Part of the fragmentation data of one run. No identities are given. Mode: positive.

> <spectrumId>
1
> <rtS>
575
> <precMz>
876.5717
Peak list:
95.0868 = 6, 139.1024 = 9, 146.9817 = 92, 167.0657 = 6, 211.0294 = 6, 217.1053 = 7, 226.9518 = 8, 231.9496 = 8,
235.1298 = 7, 259.2028 = 6, 264.1394 = 7, 283.9980 = 11, 300.3260 = 6, 305.9781 = 8, 335.1945 = 6, 433.0244 = 6,
435.2791 = 7, 467.2427 = 13, 468.2659 = 6, 504.3439 = 7, 562.2654 = 7, 591.3724 = 8, 593.3303 = 7, 603.5381 = 16,
604.5436 = 6, 605.5360 = 7, 606.5757 = 8, 625.5149 = 95, 626.5129 = 33, 749.5068 = 59, 750.5093 = 22, 778.4136 = 6,
808.4855 = 6, 808.5813 = 100, 809.5941 = 53, 810.5927 = 24

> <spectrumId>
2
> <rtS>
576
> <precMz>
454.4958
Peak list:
128.1465 = 4, 171.0066 = 4, 216.2289 = 4, 249.1065 = 5, 300.2913 = 7, 300.3243 = 100, 301.3338 = 20, 310.3083 = 3,
328.3575 = 3, 338.3723 = 5, 356.3919 = 7, 367.1544 = 4, 452.5216 = 26

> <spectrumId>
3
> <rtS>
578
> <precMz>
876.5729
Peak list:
135.1183 = 5, 146.9825 = 100, 164.1101 = 6, 164.9939 = 7, 184.0728 = 13, 251.1358 = 9, 271.1785 = 7, 283.9477 = 8,
332.7090 = 5, 343.3683 = 6, 428.0894 = 7, 467.2462 = 17, 514.1973 = 7, 598.9299 = 6, 599.5201 = 7, 603.5270 = 20,
605.5367 = 10, 623.4994 = 6, 625.4254 = 8, 625.5163 = 53, 626.5230 = 13, 627.5287 = 8, 749.5020 = 33, 750.5169 = 22,
751.5166 = 10, 790.6082 = 6, 806.5526 = 6, 807.5811 = 6, 808.5834 = 87, 809.4346 = 8, 809.5879 = 33, 810.5760 = 16,
873.3666 = 7

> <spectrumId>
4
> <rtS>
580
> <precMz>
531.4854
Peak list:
197.2011 = 5, 247.1501 = 5, 282.3154 = 7, 284.3344 = 26, 306.9976 = 6, 441.3078 = 6, 528.5524 = 12, 529.5026 = 6,
531.4833 = 100

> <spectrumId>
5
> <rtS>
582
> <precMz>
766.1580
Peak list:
101.0667 = 4, 146.9783 = 4, 151.0497 = 3, 164.0078 = 6, 176.0565 = 3, 184.0740 = 91, 185.0740 = 12, 186.0770 = 10,
187.0813 = 4, 192.0016 = 4, 195.0002 = 8, 223.0640 = 11, 224.0608 = 7, 225.0475 = 7, 227.0179 = 3, 227.1383 = 3,
287.0195 = 4, 297.0812 = 5, 299.0577 = 7, 300.0687 = 5, 301.0663 = 8, 343.0206 = 5, 355.0685 = 12, 356.0757 = 5,
356.3699 = 3, 357.0685 = 7, 359.0522 = 4, 361.0300 = 5, 372.1022 = 3, 375.0822 = 4, 430.0998 = 6, 431.0854 = 5,
502.4180 = 3, 603.5339 = 6, 723.4999 = 4, 766.1616 = 100

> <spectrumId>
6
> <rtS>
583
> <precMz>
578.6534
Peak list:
95.0872 = 2, 111.1212 = 2, 113.1353 = 2, 156.1654 = 2, 223.0994 = 2, 239.2369 = 6, 267.2680 = 3, 268.2688 = 3,
268.2986 = 8, 270.3160 = 10, 271.3159 = 3, 278.2456 = 2, 282.2906 = 2, 284.3244 = 5, 296.3253 = 6, 296.3649 = 2,
300.3261 = 16, 301.3292 = 4, 324.3594 = 8, 326.3755 = 7, 327.3428 = 3, 328.3607 = 2, 338.3751 = 3, 340.3683 = 2,
352.3917 = 4, 353.3997 = 3, 356.3810 = 2, 519.2239 = 2, 522.5878 = 2, 562.6208 = 3, 563.6241 = 2, 575.4103 = 2,
576.6425 = 14, 578.6540 = 100

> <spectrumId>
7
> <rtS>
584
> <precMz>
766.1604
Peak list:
95.0853 = 6, 101.0745 = 7, 109.1042 = 6, 124.9955 = 5, 140.0693 = 6, 161.1054 = 5, 164.0101 = 16, 169.1967 = 5,
176.9904 = 6, 184.0734 = 100, 185.0736 = 22, 186.0828 = 10, 194.1960 = 6, 195.0045 = 21, 225.0457 = 11, 226.9546 = 7,
259.2174 = 6, 263.1203 = 7, 265.2570 = 6, 281.0612 = 8, 299.0724 = 8, 317.1558 = 5, 337.1769 = 9, 342.0113 = 5,
361.0173 = 6, 603.5336 = 17, 625.5293 = 7, 626.5344 = 5, 764.5805 = 6

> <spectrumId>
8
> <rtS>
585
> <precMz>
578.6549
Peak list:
110.0986 = 3, 165.1668 = 2, 212.2162 = 2, 226.2512 = 2, 239.2374 = 2, 267.2662 = 3, 268.2717 = 2, 269.2985 = 2,
270.3098 = 3, 271.3185 = 3, 272.3213 = 2, 283.2934 = 2, 284.3268 = 3, 291.1341 = 2, 295.3022 = 3, 296.2948 = 4,
296.3326 = 4, 300.3235 = 18, 309.1686 = 2, 312.3652 = 2, 323.3311 = 2, 324.3558 = 4, 325.3600 = 2, 326.3370 = 3,
326.3699 = 5, 327.3768 = 3, 328.3549 = 3, 352.3844 = 2, 519.3011 = 2, 522.5863 = 2, 562.6278 = 3, 576.6396 = 17,
578.6542 = 100

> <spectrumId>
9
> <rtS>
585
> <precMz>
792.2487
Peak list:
146.9839 = 12, 164.9910 = 2, 184.0745 = 100, 185.0757 = 14, 186.0791 = 10, 187.0817 = 3, 223.0628 = 5, 225.0449 = 3,
226.0367 = 2, 237.0458 = 2, 237.0795 = 14, 238.0780 = 5, 266.9988 = 3, 285.0057 = 5, 285.9972 = 3, 297.0791 = 3,
299.0610 = 10, 300.0646 = 3, 303.0192 = 4, 344.9702 = 3, 355.0674 = 15, 356.0641 = 4, 357.0620 = 3, 359.0284 = 8,
360.0291 = 4, 371.1060 = 4, 373.0775 = 5, 416.0331 = 3, 429.0864 = 3, 782.5626 = 3, 790.5460 = 2

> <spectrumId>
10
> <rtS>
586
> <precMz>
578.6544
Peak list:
95.0903 = 2, 97.1015 = 2, 107.0874 = 2, 127.0811 = 2, 197.0790 = 2, 199.0979 = 2, 256.3004 = 2, 267.2638 = 5,
268.3009 = 2, 270.3139 = 3, 281.2938 = 4, 282.2730 = 3, 282.3159 = 4, 283.3203 = 2, 285.3271 = 2, 295.3010 = 5,
296.3065 = 3, 296.3283 = 3, 300.3238 = 21, 301.3041 = 2, 323.3281 = 2, 324.3629 = 3, 326.3799 = 2, 327.3805 = 4,
329.3574 = 2, 352.3889 = 4, 356.3976 = 2, 365.3181 = 2, 382.4057 = 2, 492.5432 = 2, 494.5717 = 2, 562.6108 = 4,
575.6387 = 2, 576.4078 = 2, 576.6415 = 19, 578.6552 = 100

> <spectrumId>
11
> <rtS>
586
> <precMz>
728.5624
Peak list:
95.0884 = 14, 107.0882 = 7, 163.1508 = 8, 164.0176 = 6, 175.1429 = 5, 184.0731 = 44, 201.1567 = 6, 245.2241 = 7,
294.3157 = 9, 295.3187 = 10, 301.1497 = 5, 307.3027 = 6, 337.2725 = 100, 338.2752 = 19, 375.0721 = 5, 392.2858 = 9,
448.2653 = 6, 540.9998 = 4, 589.5616 = 6, 655.5562 = 5, 685.4330 = 12, 686.4397 = 13, 726.4368 = 4

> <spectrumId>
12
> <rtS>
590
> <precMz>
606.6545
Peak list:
149.0993 = 1, 207.1011 = 1, 237.1105 = 1, 265.2545 = 2, 267.2681 = 7, 268.2818 = 1, 282.3167 = 2, 283.3447 = 2,
284.3294 = 2, 296.3277 = 8, 297.3395 = 2, 300.3264 = 1, 310.3106 = 1, 323.3307 = 4, 324.3527 = 2, 325.3386 = 1,
327.3439 = 1, 328.3529 = 3, 340.3808 = 2, 341.4179 = 1, 352.3906 = 3, 357.3931 = 1, 370.3672 = 4, 381.2085 = 1,
437.1875 = 1, 521.5799 = 1, 588.6347 = 2, 589.6330 = 1, 590.5825 = 1, 590.6578 = 3, 604.6363 = 4, 606.6528 = 100

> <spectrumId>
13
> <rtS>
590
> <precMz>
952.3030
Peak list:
146.9861 = 16, 147.9859 = 9, 184.0743 = 10, 225.0573 = 7, 285.0344 = 8, 297.0727 = 6, 299.0641 = 8, 355.0700 = 21,
356.0655 = 8, 359.0144 = 9, 359.0581 = 14, 371.1003 = 19, 372.1161 = 6, 430.0922 = 6, 433.0749 = 45, 434.0761 = 11,
435.0714 = 10, 445.1212 = 8, 467.1016 = 17, 468.0991 = 25, 469.1023 = 11, 507.0938 = 9, 508.0859 = 6, 519.1409 = 6,
541.1227 = 100, 542.1248 = 33, 543.1270 = 40, 544.1163 = 8, 600.5109 = 7, 615.1376 = 24, 616.1031 = 7, 616.1410 = 18,
617.1225 = 13, 618.1456 = 7, 782.5558 = 6, 949.2048 = 6

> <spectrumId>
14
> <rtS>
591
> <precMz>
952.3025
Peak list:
124.0844 = 8, 146.9829 = 8, 184.0760 = 13, 211.0174 = 8, 225.0370 = 9, 225.0568 = 13, 285.0129 = 7, 285.0312 = 8,
286.0157 = 8, 355.0668 = 37, 356.0703 = 8, 359.0512 = 10, 360.0398 = 7, 371.1007 = 10, 373.0847 = 14, 429.0846 = 13,
433.0774 = 59, 434.0719 = 14, 435.0687 = 25, 467.1020 = 41, 468.1021 = 31, 469.1099 = 10, 503.0938 = 8, 507.0936 = 20,
508.0987 = 7, 541.1179 = 100, 542.1141 = 66, 543.0591 = 11, 543.1259 = 34, 544.1129 = 23, 545.1334 = 9, 615.1410 = 37,
616.1451 = 20, 617.1324 = 7, 782.5824 = 10, 783.5618 = 12

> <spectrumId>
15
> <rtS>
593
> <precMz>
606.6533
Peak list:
95.0873 = 1, 113.1000 = 1, 123.1164 = 1, 178.0541 = 1, 267.2665 = 5, 268.2704 = 2, 281.2989 = 1, 282.3117 = 1,
284.3222 = 2, 294.3271 = 1, 296.3302 = 5, 300.3283 = 1, 303.1219 = 1, 323.3278 = 4, 324.3402 = 1, 328.3599 = 5,
338.3789 = 1, 339.3835 = 1, 352.3872 = 5, 353.3981 = 1, 354.3762 = 1, 355.1994 = 1, 356.3968 = 1, 370.3644 = 1,
421.1587 = 1, 541.4142 = 1, 550.5966 = 1, 588.6506 = 1, 590.6591 = 3, 591.6428 = 1, 591.6875 = 1, 603.6181 = 1,
603.6641 = 1, 604.6766 = 4, 606.6547 = 100

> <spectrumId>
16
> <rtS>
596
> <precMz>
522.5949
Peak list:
109.1005 = 1, 193.0495 = 1, 199.1046 = 1, 216.2311 = 1, 217.1022 = 1, 231.0964 = 1, 239.2333 = 1, 256.3025 = 2,
259.1695 = 1, 265.9725 = 1, 267.2642 = 3, 268.2988 = 6, 269.2991 = 2, 270.3165 = 5, 271.3119 = 2, 272.3012 = 1,
282.3129 = 3, 284.3285 = 2, 296.3267 = 4, 297.3391 = 1, 310.3450 = 1, 328.2974 = 1, 328.3525 = 1, 455.1855 = 1,
506.5571 = 2, 520.0710 = 1, 520.2339 = 1, 520.5766 = 3, 522.5938 = 100

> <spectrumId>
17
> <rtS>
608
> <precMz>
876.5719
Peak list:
111.1213 = 4, 121.1107 = 7, 135.9727 = 4, 146.9829 = 100, 165.1700 = 4, 467.2487 = 5, 603.5456 = 7, 625.5172 = 44,
626.5127 = 16, 627.5087 = 5, 749.5110 = 43, 750.5099 = 17, 751.5253 = 7, 771.4802 = 4, 808.5111 = 7, 808.5823 = 90,
809.5792 = 50, 810.5859 = 14, 811.5569 = 4

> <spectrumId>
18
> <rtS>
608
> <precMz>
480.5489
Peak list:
171.0588 = 3, 172.2050 = 3, 226.2510 = 2, 228.2639 = 6, 235.0894 = 4, 256.2980 = 4, 269.2527 = 2, 282.3108 = 5,
310.3363 = 3, 333.1687 = 3, 480.5487 = 100

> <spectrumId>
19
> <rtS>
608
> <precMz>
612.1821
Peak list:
149.0462 = 14, 167.0542 = 78, 168.0580 = 12, 169.0501 = 12, 221.0853 = 11, 222.0846 = 10, 225.0395 = 12, 239.0952 = 85,
240.0941 = 24, 241.0944 = 26, 282.2726 = 19, 283.0338 = 14, 285.0092 = 98, 286.0071 = 9, 296.3238 = 11, 299.0612 = 69,
300.0628 = 24, 301.0575 = 10, 303.0211 = 41, 304.0302 = 13, 305.0159 = 11, 310.3134 = 16, 341.3908 = 10, 344.9720 = 25,
352.3942 = 13, 353.3865 = 11, 355.0727 = 83, 356.0701 = 57, 357.0726 = 15, 418.9939 = 24, 419.9931 = 15, 420.9894 = 23,
591.6620 = 16, 608.6701 = 88, 609.6720 = 100, 610.6768 = 37

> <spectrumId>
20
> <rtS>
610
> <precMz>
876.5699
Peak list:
109.1044 = 4, 123.1099 = 4, 146.9833 = 95, 147.9811 = 6, 164.9912 = 8, 227.9566 = 4, 267.2196 = 4, 283.0298 = 4,
353.1698 = 4, 467.2542 = 8, 601.5055 = 4, 603.5337 = 16, 604.4760 = 4, 604.5470 = 16, 605.5493 = 6, 614.5018 = 4,
625.5151 = 52, 626.5169 = 18, 627.5178 = 4, 627.5516 = 5, 628.4244 = 4, 749.4225 = 7, 749.5079 = 45, 750.5073 = 21,
751.5039 = 8, 808.5789 = 100, 809.5784 = 39, 810.6072 = 13

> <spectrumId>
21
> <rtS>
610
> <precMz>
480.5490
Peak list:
97.1038 = 3, 256.3071 = 3, 257.1089 = 2, 282.3117 = 10, 309.1611 = 2, 309.3269 = 2, 337.2790 = 2, 352.3896 = 5,
356.3821 = 3, 478.5262 = 3, 480.5469 = 100

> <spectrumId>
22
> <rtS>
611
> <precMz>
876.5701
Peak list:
146.9825 = 75, 175.0393 = 4, 247.2449 = 6, 266.2532 = 4, 310.0556 = 4, 375.1860 = 4, 467.2586 = 5, 526.3354 = 4,
531.3406 = 4, 603.5325 = 19, 604.5203 = 8, 605.5489 = 5, 623.4991 = 4, 625.5139 = 36, 626.5221 = 16, 627.4796 = 4,
627.5208 = 6, 748.5061 = 4, 749.5096 = 41, 749.5798 = 4, 750.5085 = 12, 751.4915 = 7, 808.5822 = 100, 809.5869 = 53,
810.5833 = 15

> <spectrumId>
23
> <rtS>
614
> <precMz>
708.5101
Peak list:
383.1371 = 2, 439.2015 = 19, 440.2063 = 6, 495.2643 = 100, 496.2698 = 28, 497.2725 = 3, 551.3277 = 96, 552.3310 = 32,
553.3359 = 6, 607.3894 = 75, 608.3940 = 30, 609.3984 = 6, 663.4525 = 45, 664.4563 = 23, 665.4604 = 5

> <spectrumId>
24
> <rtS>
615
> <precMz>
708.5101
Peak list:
383.1390 = 4, 439.2043 = 17, 440.2068 = 4, 495.2650 = 100, 496.2683 = 29, 497.2720 = 5, 551.3280 = 96, 552.3320 = 32,
553.3313 = 6, 607.3904 = 77, 608.3936 = 31, 609.3964 = 7, 663.4529 = 42, 664.4547 = 19, 665.4645 = 6

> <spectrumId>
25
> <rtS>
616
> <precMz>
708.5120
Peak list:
300.3224 = 3, 383.1441 = 2, 439.1603 = 3, 439.2015 = 24, 440.2051 = 5, 495.2650 = 100, 496.2688 = 26, 497.2729 = 7,
551.3289 = 81, 552.3307 = 29, 553.3336 = 8, 607.3900 = 54, 608.3969 = 24, 609.3935 = 8, 663.4553 = 38, 664.4599 = 17,
665.4641 = 5, 666.4711 = 2

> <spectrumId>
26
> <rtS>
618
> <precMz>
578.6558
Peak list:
102.1276 = 2, 175.0025 = 2, 193.0927 = 2, 214.0407 = 2, 226.2501 = 2, 268.3080 = 6, 270.3156 = 17, 282.2718 = 3,
282.3135 = 3, 284.3281 = 9, 295.2982 = 4, 296.3318 = 10, 297.3123 = 2, 297.3402 = 2, 300.3261 = 25, 301.3304 = 4,
310.3438 = 4, 323.3249 = 2, 324.3603 = 6, 326.3734 = 7, 327.3831 = 2, 338.3698 = 2, 340.3950 = 2, 351.3807 = 2,
356.3915 = 2, 381.1862 = 2, 403.1784 = 2, 421.2383 = 2, 427.4399 = 2, 537.0615 = 2, 562.6315 = 7, 575.4326 = 2,
576.6057 = 3, 576.6544 = 11, 578.6576 = 100

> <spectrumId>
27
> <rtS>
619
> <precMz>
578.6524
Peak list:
115.9659 = 2, 119.0776 = 2, 154.1628 = 2, 256.2915 = 2, 267.2673 = 3, 270.3104 = 6, 282.2702 = 3, 282.3128 = 3,
283.3083 = 2, 284.3313 = 4, 295.2931 = 5, 296.3289 = 4, 298.3060 = 2, 300.3248 = 24, 301.2753 = 2, 301.3218 = 3,
310.3352 = 2, 312.3598 = 3, 323.3277 = 2, 324.2881 = 2, 324.3594 = 8, 325.3626 = 2, 326.3813 = 6, 327.3854 = 2,
328.3642 = 3, 335.1791 = 1, 338.3854 = 2, 340.3631 = 2, 352.3969 = 7, 353.3948 = 3, 378.1925 = 2, 562.6304 = 2,
575.4125 = 2, 576.5985 = 3, 576.6416 = 7, 578.6557 = 100

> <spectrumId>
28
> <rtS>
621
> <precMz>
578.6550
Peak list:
95.0858 = 2, 239.2375 = 3, 241.9767 = 1, 244.0244 = 1, 254.2818 = 2, 267.2608 = 4, 268.3071 = 6, 270.3166 = 11,
271.3217 = 2, 273.2936 = 2, 276.2760 = 2, 281.2984 = 2, 282.2770 = 7, 282.3150 = 4, 284.3354 = 2, 296.3294 = 7,
299.3034 = 2, 300.3264 = 19, 301.3321 = 2, 313.3209 = 2, 323.3331 = 2, 324.3610 = 5, 326.3797 = 5, 327.3722 = 2,
338.3764 = 4, 340.3924 = 2, 341.3795 = 1, 341.4029 = 1, 352.4019 = 3, 356.3871 = 4, 462.3866 = 2, 562.6269 = 3,
575.3248 = 2, 576.5923 = 2, 576.6415 = 12, 578.6583 = 100

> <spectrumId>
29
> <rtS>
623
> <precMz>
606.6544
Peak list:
123.0426 = 1, 167.0514 = 1, 235.0957 = 1, 239.0934 = 4, 267.2651 = 3, 270.3167 = 1, 275.1125 = 1, 282.3171 = 2,
284.3322 = 2, 285.0110 = 2, 296.3336 = 8, 297.3389 = 1, 298.3522 = 1, 300.3302 = 1, 301.3543 = 1, 309.3308 = 1,
321.3127 = 1, 323.3269 = 5, 324.3093 = 1, 324.3382 = 2, 326.3688 = 1, 328.3160 = 2, 328.3567 = 4, 340.3949 = 1,
352.3977 = 3, 353.4046 = 1, 354.3833 = 1, 355.0684 = 2, 356.3821 = 1, 370.3647 = 2, 480.9874 = 1, 520.5435 = 1,
588.6486 = 1, 590.6596 = 2, 604.6597 = 3, 606.6539 = 100

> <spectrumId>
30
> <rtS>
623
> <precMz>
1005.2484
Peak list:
167.0582 = 3, 169.0563 = 3, 223.0639 = 6, 225.0490 = 4, 225.0755 = 3, 239.0971 = 4, 285.0118 = 3, 286.0053 = 3,
298.0910 = 3, 299.0614 = 8, 300.0623 = 4, 301.0536 = 2, 302.0599 = 3, 355.0704 = 11, 356.0711 = 9, 357.0649 = 12,
358.0690 = 4, 359.0273 = 7, 359.0639 = 5, 360.0294 = 7, 361.0232 = 4, 363.0222 = 2, 371.1097 = 7, 372.1051 = 6,
373.0982 = 7, 374.0791 = 2, 375.0882 = 4, 417.0352 = 3, 429.0896 = 3, 430.0882 = 6, 431.0845 = 4, 432.0899 = 2,
447.1174 = 4, 448.1126 = 2, 1003.2463 = 100, 1005.2459 = 81

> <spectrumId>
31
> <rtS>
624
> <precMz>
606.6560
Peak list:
97.1017 = 2, 123.1187 = 1, 167.0500 = 1, 212.9945 = 1, 245.0780 = 1, 267.2668 = 7, 268.2668 = 1, 268.2969 = 1,
282.3158 = 2, 284.3345 = 4, 285.0121 = 2, 296.3325 = 9, 297.3325 = 1, 297.3563 = 2, 300.3215 = 2, 303.3018 = 1,
310.3130 = 2, 313.3586 = 1, 323.3326 = 6, 324.3332 = 2, 328.3576 = 5, 329.3613 = 1, 338.3755 = 2, 352.3924 = 6,
354.3824 = 2, 356.3708 = 2, 437.1963 = 1, 552.6016 = 1, 558.0039 = 1, 558.4944 = 1, 588.6407 = 1, 590.6515 = 2,
591.6637 = 2, 604.6279 = 4, 604.6486 = 4, 606.6536 = 100

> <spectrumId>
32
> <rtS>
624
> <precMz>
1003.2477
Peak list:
167.0541 = 8, 223.0627 = 18, 224.0632 = 7, 225.0381 = 8, 225.0648 = 7, 227.0379 = 8, 239.0944 = 9, 281.0494 = 10,
285.0034 = 8, 286.0175 = 10, 297.0777 = 9, 299.0621 = 29, 300.0619 = 36, 301.0615 = 18, 303.0237 = 6, 355.0694 = 71,
356.0694 = 52, 357.0687 = 39, 358.0757 = 10, 358.9951 = 7, 359.0272 = 18, 360.0260 = 15, 361.0268 = 19, 371.0980 = 34,
372.0990 = 21, 373.0831 = 13, 374.0930 = 9, 415.0320 = 6, 417.0345 = 8, 429.0880 = 24, 430.0860 = 16, 431.0846 = 14,
432.0826 = 7, 445.1189 = 11, 446.1177 = 7, 1003.2412 = 100

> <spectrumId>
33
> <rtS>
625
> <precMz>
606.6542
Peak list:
165.1666 = 1, 186.1895 = 1, 239.1038 = 1, 267.2634 = 4, 268.2584 = 1, 269.2662 = 1, 280.2865 = 1, 282.2730 = 2,
282.3157 = 5, 284.3318 = 3, 294.3170 = 1, 295.3013 = 2, 296.3351 = 8, 297.1004 = 1, 300.3268 = 2, 311.3621 = 1,
323.3264 = 7, 324.3431 = 1, 325.3256 = 1, 326.3773 = 2, 328.3574 = 4, 340.3962 = 3, 352.3916 = 5, 353.3918 = 3,
354.3778 = 1, 355.0768 = 1, 356.3900 = 3, 357.4016 = 1, 370.3620 = 1, 541.3143 = 1, 590.6539 = 5, 591.6657 = 2,
603.3680 = 2, 604.6450 = 5, 604.6708 = 6, 606.6542 = 100

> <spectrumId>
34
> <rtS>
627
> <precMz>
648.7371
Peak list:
123.0440 = 3, 149.0543 = 3, 164.9344 = 3, 175.0446 = 3, 184.9805 = 3, 233.0393 = 2, 239.2198 = 3, 282.3057 = 2,
310.3088 = 3, 325.2058 = 2, 328.3593 = 3, 340.3937 = 5, 341.3694 = 2, 361.2699 = 3, 592.6807 = 2, 646.7194 = 12,
648.7347 = 100

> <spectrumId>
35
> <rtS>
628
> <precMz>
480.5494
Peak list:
195.0669 = 3, 198.2227 = 3, 228.2693 = 4, 254.2792 = 3, 270.1407 = 4, 279.0231 = 3, 282.3128 = 17, 283.3188 = 3,
338.3677 = 5, 345.2390 = 2, 352.3883 = 3, 356.3825 = 2, 371.1675 = 2, 406.1098 = 2, 478.5226 = 6, 480.5456 = 100

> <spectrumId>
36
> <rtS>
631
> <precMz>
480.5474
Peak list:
172.2033 = 3, 240.1938 = 2, 241.1557 = 2, 243.0606 = 2, 256.2943 = 2, 263.1743 = 4, 282.3110 = 16, 283.3215 = 4,
300.3454 = 3, 319.2250 = 2, 324.3792 = 2, 352.4035 = 2, 355.1746 = 3, 356.3851 = 5, 403.2843 = 2, 459.4503 = 2,
478.5280 = 6, 480.5473 = 100

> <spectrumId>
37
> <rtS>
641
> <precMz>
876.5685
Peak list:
97.1020 = 9, 117.9644 = 8, 146.9807 = 53, 164.9927 = 6, 181.0703 = 7, 197.0667 = 6, 201.0336 = 6, 210.0620 = 8,
226.9580 = 7, 265.2552 = 10, 292.9831 = 8, 467.2529 = 7, 553.3212 = 5, 603.4778 = 5, 603.5331 = 17, 625.5322 = 48,
626.5140 = 31, 627.5143 = 6, 748.5450 = 6, 749.5118 = 51, 750.4333 = 5, 750.5094 = 19, 788.5178 = 6, 808.0544 = 6,
808.5859 = 100, 809.5923 = 24, 810.5825 = 12, 810.6296 = 14, 811.6127 = 17

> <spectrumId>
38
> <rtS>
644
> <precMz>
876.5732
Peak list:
146.9830 = 85, 148.9877 = 6, 164.9944 = 11, 226.0397 = 6, 249.0726 = 11, 277.9771 = 6, 295.2088 = 6, 433.3010 = 7,
467.2464 = 10, 468.2520 = 5, 526.3385 = 8, 603.5326 = 10, 604.5424 = 7, 625.5197 = 32, 626.5100 = 14, 627.5237 = 7,
749.5099 = 44, 750.5139 = 33, 751.4990 = 9, 751.5373 = 8, 808.5831 = 100, 809.5881 = 62, 810.5761 = 20, 810.6501 = 8

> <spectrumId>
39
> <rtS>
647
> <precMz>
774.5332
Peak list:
164.0098 = 10, 167.0541 = 6, 167.9799 = 34, 175.1455 = 8, 184.0712 = 20, 185.9948 = 23, 206.1393 = 6, 232.1709 = 6,
292.1701 = 7, 299.0666 = 10, 355.0711 = 7, 364.9353 = 6, 465.2341 = 6, 493.2673 = 8, 552.4031 = 6, 633.5218 = 6,
733.5267 = 6, 770.6213 = 6, 772.5166 = 15, 774.5358 = 100

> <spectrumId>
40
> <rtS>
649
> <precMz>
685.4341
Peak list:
158.9724 = 6, 190.9712 = 5, 239.0546 = 8, 240.1030 = 6, 303.0114 = 9, 309.0500 = 7, 319.1046 = 6, 357.0695 = 8,
359.0333 = 15, 439.2201 = 8, 469.2017 = 8, 536.6162 = 7, 685.4330 = 100

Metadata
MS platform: maXis
Method: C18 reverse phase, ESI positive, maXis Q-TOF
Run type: blank
Title: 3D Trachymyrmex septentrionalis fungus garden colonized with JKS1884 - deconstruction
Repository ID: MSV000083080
